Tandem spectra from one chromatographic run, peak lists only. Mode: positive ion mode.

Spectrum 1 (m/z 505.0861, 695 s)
-----
	147.0662 5
	149.0447 24
	262.9637 7
	400.9844 100
	418.9953 32
-----

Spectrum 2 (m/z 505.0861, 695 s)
-----
	393.1422 4
	400.9857 5
	487.4438 14
	489.0298 100
	496.8213 22
-----

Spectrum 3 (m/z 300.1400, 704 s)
-----
	82.0235 12
	95.0988 11
	101.1051 7
	125.0115 5
	148.0975 20
	167.8745 11
	174.1145 7
	180.1026 5
	199.0002 11
	206.1262 20
	211.1486 7
	215.8118 12
	232.0245 11
	240.2078 27
	240.9565 13
	245.1117 14
	254.2624 14
	259.8100 5
	272.0352 19
	282.0750 92
	283.0866 100
	290.9333 5
-----

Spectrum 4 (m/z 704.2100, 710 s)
-----
	223.0441 21
	224.1577 6
	225.1064 8
	281.1587 14
	282.1559 5
	297.1381 9
	299.1309 8
	317.1805 7
	341.0721 8
	355.0854 20
	356.0956 15
	357.0511 23
	371.1155 44
	372.1110 13
	373.0731 38
	429.0721 29
	430.0609 31
	431.0948 70
	445.0702 34
	446.0987 39
	447.1501 87
	504.7196 5
	521.1226 13
	581.1188 7
	587.1578 7
	619.5508 6
	636.4415 6
	643.6531 9
	644.4855 8
	646.2684 12
	653.0398 11
	667.8320 16
	669.0520 100
	685.4241 11
	686.5872 20
	694.9838 7
-----

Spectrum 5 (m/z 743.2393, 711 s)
-----
	184.0773 35
	193.0131 11
	237.1148 10
	309.2594 17
	326.3959 11
	383.1758 12
	441.3881 10
	445.2883 17
	461.1302 13
	486.5378 11
	525.1829 11
	551.3617 9
	559.2850 12
	610.5274 21
	613.6279 19
	621.5577 11
	631.2079 12
	644.6143 11
	648.2002 13
	649.4674 12
	657.4166 34
	658.3026 30
	668.8426 10
	674.8938 16
	680.1071 33
	683.3237 44
	684.7164 32
	685.4807 21
	702.6579 27
	707.1432 13
	708.6462 17
	711.4346 9
	716.6738 12
	724.5905 32
	725.4605 100
	726.2912 26
-----

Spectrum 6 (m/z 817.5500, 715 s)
-----
	219.0663 10
	576.1486 100
	632.1001 76
	688.2049 10
-----

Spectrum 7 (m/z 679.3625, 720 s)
-----
	195.2310 50
	246.1502 19
	249.2994 16
	277.2216 16
	291.2120 31
	309.1980 35
	325.1394 9
	333.2635 20
	380.4506 8
	381.1831 20
	393.1367 21
	405.2257 34
	417.4402 22
	431.1706 30
	437.0373 11
	473.4280 7
	487.5371 11
	494.1023 16
	518.2161 41
	537.1591 19
	549.4185 33
	561.5570 10
	563.2953 14
	566.3875 10
	594.1000 21
	600.4927 10
	618.7495 24
	619.6348 26
	621.4020 26
	623.2305 100
	631.4434 14
	635.7946 32
	640.9964 12
	643.4171 65
	660.6647 98
	661.6415 25
-----

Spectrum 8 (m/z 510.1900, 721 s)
-----
	223.0520 11
	237.0796 100
	238.0802 32
	239.0762 76
	453.1237 6
	454.1252 4
	510.1895 5
-----

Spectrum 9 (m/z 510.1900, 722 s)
-----
	237.0413 17
	237.9947 8
	239.0361 18
	453.0399 5
	454.0155 4
	461.0117 100
-----

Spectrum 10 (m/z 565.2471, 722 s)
-----
	271.1604 11
	279.0536 6
	335.1096 19
	453.0758 8
	509.0919 100
-----

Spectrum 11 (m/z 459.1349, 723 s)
-----
	149.0450 5
	163.0606 19
	221.0846 11
	237.0796 100
	281.0515 5
	355.0704 11
-----

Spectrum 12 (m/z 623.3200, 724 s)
-----
	147.1170 5
	148.1203 3
	244.9975 5
	295.1091 2
	296.1138 3
	321.0283 2
	377.0918 4
	378.0956 4
	433.1545 27
	434.1576 43
	435.1601 11
	566.2522 2
	623.3176 100
-----

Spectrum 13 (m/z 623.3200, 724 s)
-----
	215.0915 5
	241.1622 5
	242.2107 7
	243.2341 5
	271.1999 9
	272.2342 12
	273.1455 7
	279.0819 9
	280.1363 6
	296.0647 4
	335.1808 7
	336.1460 17
	337.1221 7
	352.1776 5
	377.0552 9
	378.0735 6
	433.1183 44
	434.1377 70
	435.1181 16
	453.1446 5
	454.0707 9
	455.0818 5
	509.1797 7
	510.1530 33
	511.1492 37
	565.2204 7
	566.2551 52
	567.2072 100
-----

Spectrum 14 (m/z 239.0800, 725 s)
-----
	75.0712 12
	89.0255 29
	95.0768 16
	119.0747 8
	133.0643 58
	139.1483 18
	142.9530 7
	147.1659 16
	151.1687 14
	175.1001 44
	180.1396 17
	181.0809 91
	183.0118 10
	195.2502 6
	207.1672 16
	221.2815 100
	224.0171 29
-----

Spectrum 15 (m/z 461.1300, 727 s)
-----
	149.0450 7
	163.0606 27
	164.0600 4
	165.0571 8
	181.0716 5
	221.0846 10
	223.0809 9
	237.0797 100
	238.0800 33
	239.0764 78
	283.0489 5
	287.0074 5
	301.0596 5
	357.0682 18
-----

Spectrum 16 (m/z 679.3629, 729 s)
-----
	301.1554 73
	335.2640 41
	384.4341 20
	423.3667 67
	424.3401 23
	495.1479 30
	519.2611 29
	520.2935 16
	542.8492 32
	549.5435 37
	558.8174 10
	567.3873 11
	591.2495 24
	600.6241 10
	602.8278 46
	619.4163 11
	622.0422 22
	623.4293 59
	637.7574 12
	643.2810 43
	661.6723 100
	662.7471 84
-----

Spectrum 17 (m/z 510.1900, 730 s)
-----
	237.0796 100
	238.0802 36
	239.0762 81
	313.0959 4
-----

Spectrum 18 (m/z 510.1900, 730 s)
-----
	237.0462 16
	238.0778 8
	239.0985 19
	460.2170 6
	461.0733 100
-----

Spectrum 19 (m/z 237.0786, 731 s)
-----
	97.0739 6
	104.0591 100
	104.8527 17
	111.1185 5
	115.0557 4
	145.0410 15
	173.0927 18
	177.0613 96
	201.1323 40
	207.9571 10
	219.1867 63
	220.1596 24
-----

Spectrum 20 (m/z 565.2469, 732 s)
-----
	271.1592 10
	279.1609 6
	335.1177 22
	453.0534 8
	509.1174 100
-----

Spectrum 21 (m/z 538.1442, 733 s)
-----
	372.9928 4
	477.3279 5
	520.4150 27
	521.1027 100
-----

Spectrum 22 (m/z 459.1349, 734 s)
-----
	149.0449 4
	163.0605 19
	221.0844 11
	237.0794 100
	281.0509 6
	299.0617 4
	355.0701 10
-----

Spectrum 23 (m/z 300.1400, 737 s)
-----
	74.0224 5
	111.1155 7
	168.1124 8
	172.0547 28
	175.1842 6
	197.0035 5
	202.0933 4
	222.1488 34
	223.2088 7
	229.1653 4
	240.0558 23
	241.0150 9
	244.2178 100
	254.1861 5
	258.1158 14
	259.0097 25
	265.2296 17
	272.2453 17
	282.3001 70
	283.1495 60
	290.9844 6
	300.1442 30
-----

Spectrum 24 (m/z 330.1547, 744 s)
-----
	123.0533 5
	145.0884 13
	148.1221 7
	169.1472 5
	181.0407 5
	186.0014 59
	187.0807 9
	197.1923 4
	205.0732 4
	207.1800 100
	213.1648 6
	254.1122 8
	256.2456 9
	258.0963 13
	268.2289 31
	269.1613 22
	270.2668 12
	271.1729 8
	272.0504 9
	284.1606 8
	288.0979 7
	294.1092 5
	295.1639 8
	302.8679 18
	311.1801 5
	312.2256 35
	313.2121 23
-----

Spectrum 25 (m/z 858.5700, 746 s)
-----
	295.1954 8
	386.2405 9
	397.2437 11
	419.9420 16
	422.2759 28
	457.1995 10
	498.5175 9
	541.2328 9
	574.9053 12
	622.1216 9
	655.7075 11
	676.8329 10
	681.4328 16
	692.6624 11
	697.2887 13
	710.6588 11
	722.9973 25
	737.4518 12
	740.3904 16
	742.2700 11
	760.3592 9
	764.2374 10
	770.1954 11
	773.2695 56
	777.0074 10
	795.6931 13
	798.0861 15
	799.0325 21
	800.1514 51
	814.0126 10
	816.4219 14
	822.1693 11
	822.9160 11
	840.5052 100
	841.5831 18
	847.7732 19
-----

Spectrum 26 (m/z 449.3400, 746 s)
-----
	138.9925 4
	179.0349 14
	181.0333 12
	318.8569 10
	320.8547 7
	328.8564 5
	358.8990 43
	359.9007 9
	360.8970 46
	391.7755 9
	407.7888 4
	408.7903 11
	409.7867 100
	418.7886 5
	419.7825 54
	431.3531 4
-----

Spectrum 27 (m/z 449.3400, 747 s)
-----
	136.9476 4
	151.1202 6
	239.2502 4
	289.1691 6
	291.2502 6
	305.2269 4
	329.3380 7
	344.8910 7
	349.4325 8
	359.1690 7
	361.2740 13
	375.3198 4
	389.2693 26
	390.3244 4
	391.3539 8
	393.1904 6
	398.2948 5
	403.4098 8
	405.1929 7
	413.2998 17
	414.2144 4
	422.0990 15
	431.2910 100
	432.2359 15
	433.1997 6
	440.1937 10
-----

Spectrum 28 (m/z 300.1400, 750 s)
-----
	88.1254 4
	93.0316 7
	111.0953 4
	156.9657 13
	168.1587 6
	227.1577 10
	240.1186 25
	244.8639 8
	254.2092 4
	265.1616 16
	282.1158 53
	283.1089 100
-----

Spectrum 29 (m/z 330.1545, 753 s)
-----
	122.9677 4
	145.0718 12
	186.0045 47
	207.1183 100
	239.1146 5
	241.2127 5
	252.9539 5
	255.2887 9
	268.3016 40
	272.1338 9
	294.9390 5
	302.9825 9
	311.1329 8
	312.1728 17
	313.1028 28
-----

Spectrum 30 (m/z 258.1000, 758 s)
-----
	111.0913 8
	113.0852 8
	127.0189 9
	141.9427 6
	154.9949 7
	173.1012 5
	180.1534 13
	186.2037 7
	189.9528 9
	191.2114 5
	194.1032 8
	198.0972 31
	199.0779 45
	216.2252 26
	217.0238 6
	223.0173 17
	230.2755 10
	240.1045 59
	241.1824 100
-----

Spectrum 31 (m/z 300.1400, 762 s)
-----
	105.9518 7
	114.0733 4
	149.0943 6
	168.0050 20
	196.1673 29
	226.8704 8
	229.2829 5
	242.1072 8
	254.2968 11
	255.1923 4
	258.2053 19
	265.0902 12
	282.2250 100
	283.1434 89
	291.0474 5
-----

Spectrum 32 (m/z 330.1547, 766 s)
-----
	107.8653 7
	145.0866 10
	186.1234 33
	207.1622 100
	255.0731 5
	268.2330 25
	269.3252 20
	270.2213 15
	272.0259 19
	284.2924 5
	289.2340 4
	311.2716 11
	312.3071 21
	313.2300 20
-----

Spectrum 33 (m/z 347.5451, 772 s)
-----
	95.0865 6
	97.1248 7
	99.0584 7
	119.0713 9
	123.1057 8
	147.0169 10
	151.1522 6
	160.9761 9
	163.0541 6
	177.1820 9
	187.1291 6
	190.2216 13
	197.2539 6
	205.1541 14
	219.2612 9
	221.1292 14
	229.2365 12
	230.2472 6
	235.1889 6
	247.2528 26
	253.1433 6
	263.2715 8
	279.8799 12
	285.0727 14
	288.1128 12
	289.2009 8
	290.1985 17
	291.1312 100
	301.1324 26
	302.8753 14
	305.1942 16
	311.2060 10
	320.2874 8
	329.2277 81
	330.1562 33
	332.3018 8
-----

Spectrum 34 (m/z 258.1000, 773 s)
-----
	126.1226 4
	128.9916 4
	148.1278 11
	168.0733 6
	186.1057 13
	190.0763 9
	190.9707 4
	192.0716 9
	198.9014 86
	199.9469 4
	201.0516 6
	202.0158 5
	212.0016 11
	213.1487 7
	222.1729 13
	223.0846 11
	239.0990 6
	240.0599 72
	241.0600 100
-----

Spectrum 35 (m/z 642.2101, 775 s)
-----
	149.0454 6
	223.0637 12
	225.0397 4
	237.0795 54
	266.9982 6
	281.0512 24
	285.0100 20
	299.0617 19
	341.0169 16
	355.0702 100
	359.0282 15
	371.0997 6
	429.0895 4
	624.4292 8
-----

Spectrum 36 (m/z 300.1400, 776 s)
-----
	80.9293 20
	97.1076 9
	107.0986 4
	154.0579 5
	168.0340 12
	169.1114 8
	181.1084 16
	182.1987 4
	184.0421 5
	198.8316 41
	207.1650 9
	212.2693 13
	223.1901 14
	223.9531 4
	225.1734 8
	237.0705 9
	240.2062 42
	254.1024 13
	258.1221 15
	264.0318 21
	265.1923 26
	280.0806 6
	282.2698 100
	283.2307 89
-----

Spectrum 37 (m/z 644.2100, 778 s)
-----
	209.1790 4
	223.0438 8
	224.1939 7
	225.1802 8
	355.1280 32
	356.0756 15
	357.0853 46
	371.1848 21
	372.0941 15
	373.1285 35
	445.1646 9
	446.1961 6
	447.1811 18
	579.1970 5
	594.9828 100
	609.1624 18
-----

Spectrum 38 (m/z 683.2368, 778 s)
-----
	161.0305 12
	235.1968 34
	248.9921 15
	254.1226 21
	301.2383 11
	311.1390 22
	319.2517 14
	365.1628 12
	371.1123 18
	383.1964 34
	384.1794 19
	413.2052 26
	425.2131 19
	428.9900 12
	493.3207 28
	494.3626 21
	522.5156 13
	533.4362 13
	569.8818 30
	579.3295 12
	598.0618 49
	598.8720 19
	621.1015 12
	622.6951 15
	623.3591 22
	624.2909 23
	625.5231 51
	626.3165 14
	646.6118 16
	647.2875 22
	648.2974 37
	656.2570 20
	664.4415 29
	665.3560 100
	666.3864 90
	674.4459 17
-----

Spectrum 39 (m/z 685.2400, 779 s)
-----
	153.0805 5
	177.0558 11
	304.1598 4
	356.1413 9
	383.1150 7
	415.3099 7
	423.3419 8
	428.8463 4
	430.1952 12
	451.4061 7
	467.9420 8
	500.2772 8
	501.1194 4
	502.4435 4
	506.9425 5
	527.4697 7
	553.2980 6
	556.3226 5
	570.5102 13
	600.1534 24
	625.5415 19
	627.5812 14
	656.4333 13
	666.7548 24
	667.5865 38
	668.5080 100
-----

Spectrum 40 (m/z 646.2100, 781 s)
-----
	225.0567 4
	355.1294 8
	356.1802 12
	357.0872 37
	358.1111 25
	359.1617 22
	371.1884 6
	372.1902 5
	373.1259 30
	374.1278 19
	375.0915 18
	443.4217 5
	447.4569 8
	448.2633 5
	449.1453 15
	580.4790 5
	581.2806 7
	586.3576 9
	594.7990 5
	595.9888 12
	597.0419 100
	611.2035 27
	628.5587 6
	629.5491 8
-----

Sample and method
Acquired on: LTQ Velos ETD
Study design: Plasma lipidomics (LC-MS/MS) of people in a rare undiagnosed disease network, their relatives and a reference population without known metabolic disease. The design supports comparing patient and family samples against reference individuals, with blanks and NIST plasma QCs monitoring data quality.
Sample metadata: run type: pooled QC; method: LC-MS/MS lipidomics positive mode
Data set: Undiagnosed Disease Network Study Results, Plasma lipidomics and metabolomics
